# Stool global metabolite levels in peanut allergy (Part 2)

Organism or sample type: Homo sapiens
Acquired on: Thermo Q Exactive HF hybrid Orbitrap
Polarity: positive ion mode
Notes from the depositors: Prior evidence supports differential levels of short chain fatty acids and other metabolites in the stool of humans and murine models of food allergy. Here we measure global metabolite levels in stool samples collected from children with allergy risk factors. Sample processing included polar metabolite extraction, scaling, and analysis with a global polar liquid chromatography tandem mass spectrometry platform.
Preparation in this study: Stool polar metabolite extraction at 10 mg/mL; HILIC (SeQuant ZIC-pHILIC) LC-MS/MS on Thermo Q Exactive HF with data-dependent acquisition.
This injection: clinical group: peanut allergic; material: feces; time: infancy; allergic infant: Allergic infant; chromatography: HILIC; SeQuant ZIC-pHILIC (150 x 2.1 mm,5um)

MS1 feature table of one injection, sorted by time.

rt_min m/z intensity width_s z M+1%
3.28 270.112 1.3e5 12 - -
3.28 83.086 1.2e5 10 - -
3.28 585.274 1.2e5 7 - -
3.28 684.425 1.1e5 14 - -
3.28 460.296 1.1e5 10 2 89
3.28 295.057 1.1e5 12 - -
3.28 72.045 1.0e5 7 - -
3.28 182.118 1.0e5 17 - -
3.31 215.096 7.7e5 11 - -
3.31 289.213 5.4e5 11 - -
3.31 213.105 4.7e5 8 1 21
3.31 521.334 2.8e5 13 - -
3.31 220.145 2.8e5 11 - -
3.31 250.145 2.4e5 13 - -
3.31 255.009 2.4e5 20 - -
3.31 257.106 1.8e5 17 - -
3.31 244.190 1.7e5 10 - -
3.31 583.253 1.7e5 20 1 56
3.31 451.344 1.6e5 15 - -
3.31 423.291 1.6e5 15 - -
3.31 394.252 1.6e5 17 - -
3.31 328.235 1.6e5 6 - -
3.31 190.123 1.5e5 12 - -
3.31 333.179 1.4e5 10 - -
3.31 200.085 1.3e5 10 - -
3.31 346.204 1.3e5 13 - -
3.31 466.351 1.2e5 24 - -
3.31 237.123 1.2e5 14 - -
3.31 452.335 1.2e5 15 - -
3.31 90.056 1.1e5 10 - -
3.31 89.072 1.1e5 7 - -
3.31 253.045 1.1e5 13 - -
3.31 504.318 1.1e5 18 - -
3.34 422.292 6.4e5 15 1 22
3.34 299.138 6.4e5 13 - -
3.34 282.074 6.1e5 12 1 13
3.34 433.282 6.1e5 13 1 20
3.34 279.171 5.5e5 12 1 16
3.34 468.367 5.3e5 15 1 24
3.34 477.309 4.9e5 10 1 31
3.34 564.362 4.5e5 19 - -
3.34 486.269 3.5e5 12 - -
3.34 483.250 3.5e5 12 1 22
3.34 259.165 2.6e5 10 - -
3.34 192.102 2.4e5 12 - -
3.34 344.191 2.4e5 11 - -
3.34 410.326 2.3e5 12 - -
3.34 438.282 2.2e5 10 - -
3.34 451.340 2.2e5 15 - -
3.34 416.264 2.0e5 15 2 42
3.34 331.167 1.9e5 12 - -
3.34 176.071 1.7e5 9 - -
3.34 244.192 1.7e5 12 - -
3.34 257.108 1.7e5 10 - -
3.34 247.166 1.6e5 10 - -
3.34 469.371 1.6e5 17 - -
3.34 333.182 1.5e5 12 - -
3.34 416.270 1.5e5 15 2 55
3.34 203.085 1.5e5 12 - -
3.34 358.243 1.2e5 10 - -
3.34 317.150 1.2e5 37 - -
3.34 246.170 1.2e5 37 - -
3.34 328.231 1.2e5 13 - -
3.34 279.135 1.1e5 14 - -
3.34 216.138 1.1e5 18 - -
3.34 124.088 1.1e5 7 - -
3.37 279.170 6.4e5 15 1 14
3.37 594.335 6.3e5 16 1 26
3.37 282.073 5.9e5 14 1 13
3.37 233.111 5.5e5 15 - -
3.37 217.155 5.4e5 9 - -
3.37 178.123 5.3e5 11 - -
3.37 468.370 4.7e5 15 1 27
3.37 319.127 3.8e5 13 1 31
3.37 202.144 3.6e5 7 - -
3.37 483.256 3.4e5 13 1 23
3.37 454.351 3.2e5 16 1 37
3.37 211.124 3.0e5 14 - -
3.37 165.103 2.9e5 11 - -
3.37 248.149 2.8e5 11 - -
3.37 556.311 2.6e5 15 - -
3.37 213.215 2.4e5 13 - -
3.37 171.189 2.1e5 13 - -
3.37 314.218 2.1e5 12 - -
3.37 284.206 2.0e5 10 - -
3.37 344.188 2.0e5 15 - -
3.37 335.159 1.9e5 13 - -
3.37 335.162 1.8e5 9 - -
3.37 557.329 1.8e5 12 1 41
3.37 215.175 1.8e5 9 - -
3.37 217.119 1.8e5 9 - -
3.37 207.113 1.5e5 12 - -
3.37 179.118 1.5e5 9 - -
3.37 330.240 1.5e5 7 - -
3.37 222.149 1.4e5 12 - -
3.37 433.331 1.4e5 11 - -
3.37 259.166 1.3e5 13 - -
3.37 197.129 1.3e5 14 - -
3.37 256.097 1.3e5 9 - -
3.37 243.170 1.3e5 9 - -
